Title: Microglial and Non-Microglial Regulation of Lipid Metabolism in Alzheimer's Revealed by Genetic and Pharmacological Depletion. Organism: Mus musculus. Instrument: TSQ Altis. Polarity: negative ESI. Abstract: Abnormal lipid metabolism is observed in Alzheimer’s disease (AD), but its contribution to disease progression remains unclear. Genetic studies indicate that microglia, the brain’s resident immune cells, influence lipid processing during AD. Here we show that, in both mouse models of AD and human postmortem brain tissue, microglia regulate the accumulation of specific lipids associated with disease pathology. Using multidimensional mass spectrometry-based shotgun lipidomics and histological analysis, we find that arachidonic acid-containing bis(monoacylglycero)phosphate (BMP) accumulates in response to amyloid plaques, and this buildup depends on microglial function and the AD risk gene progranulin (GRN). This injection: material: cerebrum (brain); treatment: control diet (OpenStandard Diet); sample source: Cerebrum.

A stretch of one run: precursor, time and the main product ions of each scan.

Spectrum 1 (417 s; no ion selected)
TOP [>50%] at m/z 550.603, 564.423.
HIGH [15-50%] at m/z 565.631.
MID [4-15%] at m/z 543.500, 547.259, 549.168, 551.417, 562.750, 566.334, 647.750.

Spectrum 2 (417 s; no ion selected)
TOP [>50%] at m/z 550.392, 564.451.
HIGH [15-50%] at m/z 545.250, 565.468.
MID [4-15%] at m/z 551.440, 552.573, 581.333, 592.417, 621.320, 646.767, 647.917, 652.500, 673.667.

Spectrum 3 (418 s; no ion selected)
TOP [>50%] at m/z 550.402, 551.382, 564.458, 646.425.
HIGH [15-50%] at m/z 552.500, 565.584, 575.584.
MID [4-15%] at m/z 567.083, 577.169, 593.583, 618.583, 619.583, 648.547, 663.500, 695.583.

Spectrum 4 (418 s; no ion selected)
TOP [>50%] at m/z 550.466, 564.409.
MID [4-15%] at m/z 551.431, 565.530, 592.466, 647.688.

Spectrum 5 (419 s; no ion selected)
TOP [>50%] at m/z 550.420, 564.503, 646.611.
HIGH [15-50%] at m/z 551.490, 565.309, 663.750.
MID [4-15%] at m/z 556.000, 565.825, 592.500, 621.506, 675.670.

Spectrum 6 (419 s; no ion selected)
TOP [>50%] at m/z 564.592.
HIGH [15-50%] at m/z 550.538.
MID [4-15%] at m/z 565.628, 566.584, 618.779, 633.699, 646.596, 647.448.

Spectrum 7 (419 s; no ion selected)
TOP [>50%] at m/z 550.502, 564.493, 565.458.
HIGH [15-50%] at m/z 551.589, 597.500, 646.585, 673.655.
MID [4-15%] at m/z 614.333, 618.834, 619.844, 674.584.

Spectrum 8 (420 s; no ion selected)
TOP [>50%] at m/z 550.505, 564.531.
HIGH [15-50%] at m/z 551.371, 565.497.
MID [4-15%] at m/z 536.583, 646.737.

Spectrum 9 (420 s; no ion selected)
TOP [>50%] at m/z 550.472, 564.481, 565.599.
HIGH [15-50%] at m/z 551.542, 646.682.
MID [4-15%] at m/z 660.751.

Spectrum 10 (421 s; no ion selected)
TOP [>50%] at m/z 550.423, 564.441.
HIGH [15-50%] at m/z 646.728, 647.592.
MID [4-15%] at m/z 539.506, 551.393, 565.459, 566.418, 619.500.

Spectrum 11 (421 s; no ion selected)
TOP [>50%] at m/z 564.394.
HIGH [15-50%] at m/z 550.530, 551.203.
MID [4-15%] at m/z 563.417, 565.528, 597.083, 619.584, 646.615, 647.695, 653.751, 676.000.

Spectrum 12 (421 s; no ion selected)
TOP [>50%] at m/z 550.566, 564.453.
HIGH [15-50%] at m/z 536.417, 551.433.
MID [4-15%] at m/z 554.167, 565.527, 582.333, 624.335, 632.584, 639.250, 644.250, 646.681.

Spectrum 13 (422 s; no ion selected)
TOP [>50%] at m/z 550.638, 564.525.
HIGH [15-50%] at m/z 565.533.
MID [4-15%] at m/z 551.613, 646.917, 666.583, 699.583.

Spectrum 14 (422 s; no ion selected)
TOP [>50%] at m/z 550.430, 551.578, 564.526.
HIGH [15-50%] at m/z 647.641.
MID [4-15%] at m/z 537.589, 559.417, 567.500, 637.585, 646.546.

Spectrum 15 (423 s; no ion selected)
TOP [>50%] at m/z 564.479.
HIGH [15-50%] at m/z 550.482, 646.582.
MID [4-15%] at m/z 551.659, 557.585, 565.667, 647.625.

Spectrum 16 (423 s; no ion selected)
TOP [>50%] at m/z 564.575.
HIGH [15-50%] at m/z 550.585, 565.559.
MID [4-15%] at m/z 551.667, 582.339, 589.500, 594.334, 609.250, 653.922.

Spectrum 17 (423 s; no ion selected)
TOP [>50%] at m/z 550.551, 564.449, 620.720.
HIGH [15-50%] at m/z 551.578, 565.669, 646.691, 648.433.
MID [4-15%] at m/z 552.720, 622.834, 626.250, 634.833, 647.738, 677.251.

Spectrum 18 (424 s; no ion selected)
TOP [>50%] at m/z 550.467, 564.590.
HIGH [15-50%] at m/z 565.516, 646.602.
MID [4-15%] at m/z 551.480, 649.502, 650.417.

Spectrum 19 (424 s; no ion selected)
TOP [>50%] at m/z 550.451, 564.368, 646.557.
HIGH [15-50%] at m/z 565.433, 647.552.
MID [4-15%] at m/z 551.393, 556.252, 567.334, 658.583.

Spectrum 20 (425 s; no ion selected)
TOP [>50%] at m/z 564.525.
HIGH [15-50%] at m/z 550.586, 580.590, 646.632.
MID [4-15%] at m/z 551.406, 565.813, 620.917, 648.833.

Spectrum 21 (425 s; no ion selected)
TOP [>50%] at m/z 550.460, 564.463.
HIGH [15-50%] at m/z 551.368, 565.412, 581.668, 620.403, 673.750.
MID [4-15%] at m/z 646.722, 647.597, 659.500.

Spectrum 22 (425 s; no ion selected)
TOP [>50%] at m/z 550.398, 564.576.
HIGH [15-50%] at m/z 551.703, 565.575.
MID [4-15%] at m/z 537.583, 549.167, 566.495, 646.613.

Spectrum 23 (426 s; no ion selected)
TOP [>50%] at m/z 550.524, 564.367.
HIGH [15-50%] at m/z 523.168, 551.318, 565.570.
MID [4-15%] at m/z 556.167, 566.667, 570.751, 647.404.

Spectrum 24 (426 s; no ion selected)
TOP [>50%] at m/z 564.480.
HIGH [15-50%] at m/z 550.471.
MID [4-15%] at m/z 551.503, 565.353, 575.417, 646.600.

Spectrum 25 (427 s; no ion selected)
TOP [>50%] at m/z 564.404, 565.648.
HIGH [15-50%] at m/z 550.396, 551.531, 638.419.
MID [4-15%] at m/z 646.561, 647.538.

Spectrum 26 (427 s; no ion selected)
TOP [>50%] at m/z 564.510.
HIGH [15-50%] at m/z 550.502, 646.579.
MID [4-15%] at m/z 551.547, 552.335, 565.511, 634.625, 674.667.

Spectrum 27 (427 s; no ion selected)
TOP [>50%] at m/z 550.626, 564.468.
MID [4-15%] at m/z 512.334, 551.413, 565.459, 567.592, 620.631, 646.637, 648.568, 649.671.

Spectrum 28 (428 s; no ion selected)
TOP [>50%] at m/z 550.417, 564.430.
HIGH [15-50%] at m/z 551.593, 565.216, 646.597.
MID [4-15%] at m/z 566.520, 580.001, 658.667, 663.083.

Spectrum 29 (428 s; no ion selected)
TOP [>50%] at m/z 564.519.
HIGH [15-50%] at m/z 550.562, 551.559.
MID [4-15%] at m/z 565.553, 621.000, 644.583, 661.754, 673.250, 674.667.

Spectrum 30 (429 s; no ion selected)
TOP [>50%] at m/z 550.617, 564.484.
HIGH [15-50%] at m/z 565.392.
MID [4-15%] at m/z 510.250.
